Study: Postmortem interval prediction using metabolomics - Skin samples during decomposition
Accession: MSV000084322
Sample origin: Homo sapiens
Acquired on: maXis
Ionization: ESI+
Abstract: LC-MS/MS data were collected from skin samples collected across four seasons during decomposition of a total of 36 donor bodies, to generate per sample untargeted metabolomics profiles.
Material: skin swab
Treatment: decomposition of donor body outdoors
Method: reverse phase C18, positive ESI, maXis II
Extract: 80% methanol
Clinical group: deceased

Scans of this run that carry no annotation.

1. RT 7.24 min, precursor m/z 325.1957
325.1964,1.00
323.2269,0.07
321.1278,0.03
309.2758,0.09
309.2187,0.02
281.2774,0.04
273.2734,0.03
235.0777,0.07
197.0246,0.04
167.1388,0.05
163.1522,0.07
157.0877,0.05
151.1466,0.06
143.1100,0.05
137.1411,0.02
135.1086,0.05
111.0939,0.05
98.9809,0.13

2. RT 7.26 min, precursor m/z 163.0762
163.0787,1.00
105.0302,0.31

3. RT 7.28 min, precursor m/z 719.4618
719.4556,1.00
717.4985,0.06
717.4624,0.07
716.5169,0.06
716.4661,0.09
716.3817,0.05
716.3328,0.02
715.4687,0.03
658.4734,0.02
576.5051,0.03
575.4872,0.07
547.4501,0.02
491.2390,0.02
470.2785,0.02
409.2795,0.02
405.2629,0.02
389.2710,0.02
373.2488,0.03
373.2092,0.03
366.1369,0.03
365.1366,0.02
289.2209,0.02
245.1778,0.02
237.1156,0.02
227.2069,0.02
169.8475,0.02
161.1331,0.02
98.9804,0.02

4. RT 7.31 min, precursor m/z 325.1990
325.1943,1.00
323.2357,0.07
307.2737,0.06
268.1611,0.03
267.2726,0.05
265.2082,0.04
255.0628,0.04
237.1976,0.06
233.2302,0.03
219.1918,0.03
186.0517,0.04
149.0627,0.04
127.1040,0.05
121.0809,0.07
113.1263,0.06
111.1185,0.05
109.1031,0.04
98.9857,0.21

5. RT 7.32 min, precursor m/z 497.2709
497.2780,1.00
495.3427,0.06
495.2589,0.44
477.2955,0.04
442.1976,0.09
441.2049,0.20
439.0579,0.07
365.1801,0.10
351.1566,0.11
338.0262,0.05
329.0655,0.06
327.0833,0.05
311.1985,0.09
295.1577,0.05
283.2437,0.06
279.2237,0.07
269.1317,0.08
268.1675,0.12
261.1140,0.14
261.0860,0.06
214.1545,0.10
205.0168,0.05
201.1694,0.09
187.0573,0.06
171.1142,0.05
163.0645,0.08
161.1452,0.08
123.1129,0.06

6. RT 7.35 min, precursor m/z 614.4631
614.4601,1.00
612.5246,0.07
612.4628,0.04
612.4193,0.07
612.2631,0.03
611.5369,0.11
611.4045,0.09
594.5311,0.03
594.4749,0.02
356.2088,0.02
352.3002,0.04
351.3113,0.02
333.3006,0.03
333.1810,0.02
313.1526,0.02
297.1546,0.03
293.1180,0.02
267.1570,0.03
261.1125,0.03
255.2078,0.03
255.1732,0.02
227.2082,0.06
199.1728,0.02
149.0527,0.02
141.0165,0.02
135.1243,0.03
115.0780,0.03
111.1005,0.02

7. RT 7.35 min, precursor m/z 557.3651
555.3900,0.47
555.3055,0.52
538.3124,0.50
521.2989,0.51
511.2887,0.44
485.2746,0.63
430.2601,0.56
331.1774,0.57
319.2257,0.59
303.1120,0.71
287.1347,0.53
283.2713,0.45
283.2515,0.53
275.0499,0.63
261.1151,0.58
255.2343,1.00
255.1883,0.63
233.1192,0.49
233.0729,0.49
228.2017,0.71
227.2090,0.53
215.1835,0.66
211.0898,0.65
209.1135,0.49
204.1415,0.66
187.1440,0.76
171.1417,0.67
90.0626,0.86

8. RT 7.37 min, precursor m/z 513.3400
513.3393,1.00
511.3606,0.02
510.3957,0.01
493.3741,0.02
493.3313,0.01
441.2834,0.04
377.2202,0.01
367.1664,0.01
355.1568,0.01
337.1469,0.02
323.2863,0.01
315.2023,0.01
283.2582,0.05
281.1011,0.01
259.0540,0.01
256.2428,0.01
255.2322,0.01
253.1012,0.01
237.1030,0.01
227.1819,0.01
211.1322,0.01
189.1728,0.01
175.0719,0.01
170.9982,0.01
168.1105,0.01
164.1152,0.01
129.0553,0.01
119.0867,0.01

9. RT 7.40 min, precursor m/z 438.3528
436.2827,0.06
419.3389,0.05
418.3454,0.04
403.1428,0.08
337.1587,0.04
293.1786,0.08
291.1477,0.07
285.2672,0.08
284.2689,0.23
283.2611,1.00
283.2000,0.05
247.2443,0.08
247.1689,0.05
240.2366,0.08
239.2356,0.11
239.1356,0.06
222.1334,0.06
219.0939,0.04
187.1374,0.07
178.1206,0.09
177.1068,0.13
175.0934,0.10
133.0820,0.16
125.1272,0.06
109.1052,0.08
91.0650,0.06

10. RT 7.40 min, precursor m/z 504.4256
504.4303,0.52
502.7804,0.08
502.3748,0.12
502.3030,0.08
502.2631,0.07
501.3281,0.07
501.3003,0.09
445.1805,0.06
428.2415,0.07
357.2336,0.10
331.1355,0.07
314.2011,0.06
312.2996,0.11
311.3161,0.34
310.3070,1.00
289.1940,0.08
284.2827,0.08
284.2432,0.06
252.0842,0.09
238.1682,0.12
212.1720,0.08
211.0945,0.09
200.1814,0.09
199.1250,0.06
199.0631,0.07
172.1464,0.09
171.1371,0.15
168.0104,0.07

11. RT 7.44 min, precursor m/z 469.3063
469.3089,1.00
467.3793,0.05
467.3148,0.06
467.2647,0.19
467.2228,0.10
466.2881,0.06
450.3135,0.05
442.2596,0.05
434.1680,0.04
405.2490,0.04
353.3116,0.06
327.2905,0.07
310.2908,0.04
293.1317,0.05
284.2511,0.07
283.8705,0.06
283.2663,0.17
283.2309,0.06
277.1484,0.04
227.2048,0.04
217.1969,0.05
199.0638,0.05
195.0671,0.05
177.1121,0.05
165.0244,0.05
135.1160,0.06
103.0402,0.08
99.0748,0.07

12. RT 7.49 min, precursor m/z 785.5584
782.5002,0.04
721.4922,0.06
720.4980,0.17
720.4694,0.20
719.4750,0.40
592.4274,0.05
408.0804,0.04
365.1313,0.04
327.1903,0.04
285.2770,0.06
284.2658,0.25
284.2361,0.07
283.2584,1.00
283.0993,0.04
221.1363,0.07
184.0847,0.06
154.0638,0.04
133.0865,0.15
117.0935,0.04
